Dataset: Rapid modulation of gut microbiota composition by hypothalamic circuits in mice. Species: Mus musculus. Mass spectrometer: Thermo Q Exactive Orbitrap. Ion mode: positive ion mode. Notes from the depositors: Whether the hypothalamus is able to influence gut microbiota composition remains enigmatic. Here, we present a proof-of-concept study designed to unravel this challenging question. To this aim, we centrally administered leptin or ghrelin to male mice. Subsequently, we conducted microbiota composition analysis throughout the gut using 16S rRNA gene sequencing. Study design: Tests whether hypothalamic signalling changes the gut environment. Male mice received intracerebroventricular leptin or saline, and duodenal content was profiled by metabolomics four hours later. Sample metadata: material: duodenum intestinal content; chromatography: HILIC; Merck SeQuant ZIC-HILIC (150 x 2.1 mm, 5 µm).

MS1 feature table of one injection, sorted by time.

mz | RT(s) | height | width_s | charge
110.035 | 275 | 9.1e4 | 16 | -
575.373 | 275 | 7.8e4 | 17 | -
497.304 | 275 | 7.7e4 | 13 | -
119.035 | 275 | 7.7e4 | 13 | -
478.262 | 275 | 7.0e4 | 23 | -
151.086 | 275 | 6.3e4 | 20 | -
272.160 | 275 | 5.9e4 | 20 | -
238.144 | 275 | 5.8e4 | 16 | -
107.060 | 275 | 4.9e4 | 39 | -
272.197 | 275 | 4.8e4 | 13 | -
156.072 | 275 | 4.1e4 | 141 | -
144.139 | 275 | 4.0e4 | 33 | -
79.029 | 278 | 4.6e5 | 59 | -
214.180 | 278 | 4.1e5 | 17 | -
155.107 | 278 | 3.1e5 | 13 | -
513.300 | 278 | 3.0e5 | 13 | -
573.357 | 278 | 2.8e5 | 13 | -
556.331 | 278 | 1.3e5 | 10 | -
205.097 | 278 | 1.3e5 | 20 | -
868.459 | 278 | 9.2e4 | 26 | -
299.037 | 278 | 8.9e4 | 13 | -
494.348 | 278 | 8.4e4 | 13 | -
550.341 | 278 | 5.0e4 | 30 | -
360.165 | 278 | 4.6e4 | 26 | -
81.025 | 278 | 4.5e4 | 46 | -
137.071 | 278 | 4.2e4 | 30 | -
111.092 | 278 | 3.7e4 | 140 | -
369.351 | 278 | 3.6e4 | 92 | -
151.062 | 282 | 1.3e6 | 75 | -
118.086 | 282 | 1.0e6 | 192 | -
74.097 | 282 | 9.0e5 | 20 | -
194.154 | 282 | 5.4e5 | 17 | 1
104.071 | 282 | 4.6e5 | 108 | -
764.544 | 282 | 4.6e5 | 16 | 1
792.577 | 282 | 2.9e5 | 16 | 1
272.100 | 282 | 2.8e5 | 10 | -
83.080 | 282 | 2.2e5 | 13 | -
372.285 | 282 | 1.3e5 | 23 | 1
387.224 | 282 | 1.2e5 | 20 | -
576.302 | 282 | 1.0e5 | 17 | -
432.280 | 282 | 9.2e4 | 95 | -
450.394 | 282 | 9.2e4 | 16 | -
476.217 | 282 | 9.1e4 | 13 | -
276.101 | 282 | 8.3e4 | 20 | -
286.238 | 282 | 8.0e4 | 20 | -
401.239 | 282 | 6.8e4 | 20 | -
432.209 | 282 | 6.1e4 | 16 | -
405.198 | 282 | 5.3e4 | 30 | -
292.096 | 282 | 4.9e4 | 33 | -
379.208 | 282 | 4.8e4 | 16 | -
157.097 | 282 | 4.4e4 | 62 | -
458.202 | 282 | 4.3e4 | 16 | -
279.170 | 282 | 3.7e4 | 29 | -
409.314 | 282 | 3.7e4 | 49 | -
123.055 | 285 | 1.6e6 | 23 | -
766.560 | 285 | 1.1e6 | 16 | 1
200.165 | 285 | 4.3e5 | 20 | 1
243.170 | 285 | 2.9e5 | 20 | -
83.040 | 285 | 1.7e5 | 23 | -
150.078 | 285 | 1.5e5 | 20 | -
267.098 | 285 | 1.3e5 | 16 | -
794.591 | 285 | 1.3e5 | 20 | 1
358.332 | 285 | 1.3e5 | 16 | -
260.205 | 285 | 9.7e4 | 26 | -
406.270 | 285 | 9.5e4 | 26 | -
585.324 | 285 | 9.1e4 | 23 | -
577.519 | 285 | 8.7e4 | 13 | -
273.123 | 285 | 7.5e4 | 16 | -
106.053 | 285 | 7.1e4 | 115 | -
513.267 | 285 | 6.4e4 | 20 | -
331.096 | 285 | 5.8e4 | 30 | -
332.145 | 285 | 5.7e4 | 26 | -
369.213 | 285 | 5.3e4 | 13 | -
749.532 | 285 | 5.1e4 | 13 | -
566.228 | 285 | 5.0e4 | 30 | -
448.377 | 285 | 5.0e4 | 26 | -
249.054 | 285 | 4.9e4 | 59 | -
115.063 | 285 | 4.7e4 | 111 | -
144.175 | 285 | 3.9e4 | 75 | -
199.181 | 285 | 3.7e4 | 150 | -
130.050 | 288 | 6.8e5 | 20 | -
88.039 | 288 | 6.8e5 | 79 | -
138.091 | 288 | 3.7e5 | 26 | 1
120.081 | 288 | 3.3e5 | 20 | -
137.059 | 288 | 2.5e5 | 20 | -
172.061 | 288 | 1.9e5 | 20 | -
146.154 | 288 | 1.6e5 | 23 | -
300.326 | 288 | 1.5e5 | 23 | -
171.076 | 288 | 1.2e5 | 20 | -
388.254 | 288 | 1.2e5 | 111 | -
124.076 | 288 | 1.1e5 | 36 | -
676.333 | 288 | 8.3e4 | 16 | -
121.065 | 288 | 5.7e4 | 23 | -
147.077 | 288 | 5.1e4 | 33 | -
81.048 | 288 | 4.6e4 | 23 | -
81.064 | 288 | 4.6e4 | 281 | -
185.107 | 292 | 1.2e6 | 20 | 1
72.081 | 292 | 3.5e5 | 88 | -
334.161 | 292 | 3.3e5 | 20 | 1
60.081 | 292 | 2.1e5 | 108 | -
589.352 | 292 | 1.6e5 | 23 | 1
503.246 | 292 | 1.3e5 | 16 | -
190.108 | 292 | 9.4e4 | 20 | -
572.325 | 292 | 4.7e4 | 23 | -
130.086 | 295 | 1.7e6 | 36 | 1
130.159 | 295 | 1.6e6 | 75 | 1
132.102 | 295 | 1.5e6 | 56 | -
286.310 | 295 | 1.2e6 | 23 | 1
100.076 | 295 | 1.2e6 | 75 | -
116.071 | 295 | 9.5e5 | 75 | 1
74.097 | 295 | 9.2e5 | 26 | -
176.118 | 295 | 8.5e5 | 23 | 1
162.058 | 295 | 6.6e5 | 26 | 1
166.123 | 295 | 3.7e5 | 16 | 1
247.129 | 295 | 3.5e5 | 16 | -
88.076 | 295 | 3.4e5 | 39 | -
229.118 | 295 | 3.1e5 | 16 | -
164.107 | 295 | 1.4e5 | 39 | -
224.107 | 295 | 1.4e5 | 20 | -
361.172 | 295 | 1.3e5 | 39 | -
498.325 | 295 | 1.3e5 | 29 | 1
168.066 | 295 | 1.2e5 | 29 | -
520.273 | 295 | 9.9e4 | 16 | -
141.114 | 295 | 9.5e4 | 52 | -
123.086 | 295 | 7.3e4 | 52 | -
294.227 | 295 | 6.6e4 | 160 | -
217.119 | 295 | 6.5e4 | 23 | -
166.066 | 295 | 6.3e4 | 23 | -
430.230 | 295 | 6.0e4 | 20 | -
170.081 | 295 | 5.6e4 | 23 | -
210.092 | 295 | 5.5e4 | 26 | -
371.229 | 295 | 4.9e4 | 16 | -
150.055 | 295 | 4.8e4 | 23 | -
470.261 | 295 | 3.9e4 | 16 | -
171.121 | 295 | 3.6e4 | 13 | -
152.082 | 295 | 3.6e4 | 20 | -
151.062 | 298 | 1.3e6 | 46 | -
206.085 | 298 | 9.0e5 | 26 | 1
277.155 | 298 | 4.4e5 | 20 | 1
740.522 | 298 | 2.6e5 | 20 | 1
510.452 | 298 | 2.2e5 | 13 | -
232.118 | 298 | 2.1e5 | 26 | -
272.295 | 298 | 1.4e5 | 29 | 1
208.064 | 298 | 1.4e5 | 23 | -
757.549 | 298 | 1.1e5 | 20 | 1
159.124 | 298 | 1.0e5 | 36 | -
223.144 | 298 | 8.9e4 | 26 | -
103.955 | 298 | 8.5e4 | 85 | -
298.311 | 298 | 8.2e4 | 20 | -
274.140 | 298 | 7.4e4 | 16 | -
210.124 | 298 | 6.2e4 | 29 | -
156.102 | 298 | 5.7e4 | 42 | -
109.072 | 298 | 4.7e4 | 255 | -
130.061 | 298 | 4.5e4 | 29 | -
333.217 | 298 | 4.3e4 | 36 | -
182.081 | 298 | 4.1e4 | 66 | -
202.134 | 298 | 4.0e4 | 13 | -
144.081 | 298 | 3.7e4 | 26 | -
484.437 | 301 | 3.7e5 | 13 | -
225.123 | 301 | 5.8e4 | 13 | -
456.406 | 305 | 7.5e5 | 13 | 1
472.343 | 305 | 2.9e5 | 13 | -
474.359 | 305 | 2.0e5 | 13 | -
470.327 | 305 | 5.5e4 | 16 | -
450.358 | 308 | 1.6e6 | 13 | 1
446.327 | 308 | 1.1e6 | 13 | -
442.389 | 308 | 4.8e5 | 13 | -
245.077 | 308 | 4.7e5 | 13 | -
196.170 | 308 | 4.3e5 | 20 | 1
113.035 | 308 | 3.1e5 | 13 | -
83.081 | 308 | 2.4e5 | 16 | -
440.373 | 308 | 2.2e5 | 10 | -
154.038 | 308 | 1.9e5 | 16 | -
777.395 | 308 | 1.7e5 | 16 | 1
105.042 | 308 | 1.7e5 | 111 | -
201.114 | 308 | 1.2e5 | 20 | -
293.113 | 308 | 1.1e5 | 13 | -
110.035 | 308 | 1.1e5 | 13 | -
239.118 | 308 | 1.1e5 | 30 | -
588.375 | 308 | 1.1e5 | 16 | -
466.317 | 308 | 9.5e4 | 20 | -
84.066 | 308 | 9.3e4 | 39 | -
541.197 | 308 | 8.8e4 | 20 | -
558.223 | 308 | 4.9e4 | 16 | -
95.056 | 308 | 4.6e4 | 192 | -
460.378 | 308 | 3.6e4 | 30 | -
194.067 | 311 | 1.8e6 | 13 | 1
414.358 | 311 | 1.5e6 | 13 | -
414.322 | 311 | 1.0e6 | 10 | -
102.091 | 311 | 8.1e5 | 91 | -
84.057 | 311 | 7.3e5 | 92 | -
83.058 | 311 | 6.0e5 | 29 | -
685.359 | 311 | 4.5e5 | 13 | 1
412.342 | 311 | 4.2e5 | 13 | -
67.042 | 311 | 3.3e5 | 118 | -
98.060 | 311 | 3.1e5 | 147 | -
83.040 | 311 | 2.8e5 | 49 | -
668.332 | 311 | 2.2e5 | 13 | -
85.026 | 311 | 1.7e5 | 16 | -
139.061 | 311 | 1.5e5 | 13 | -
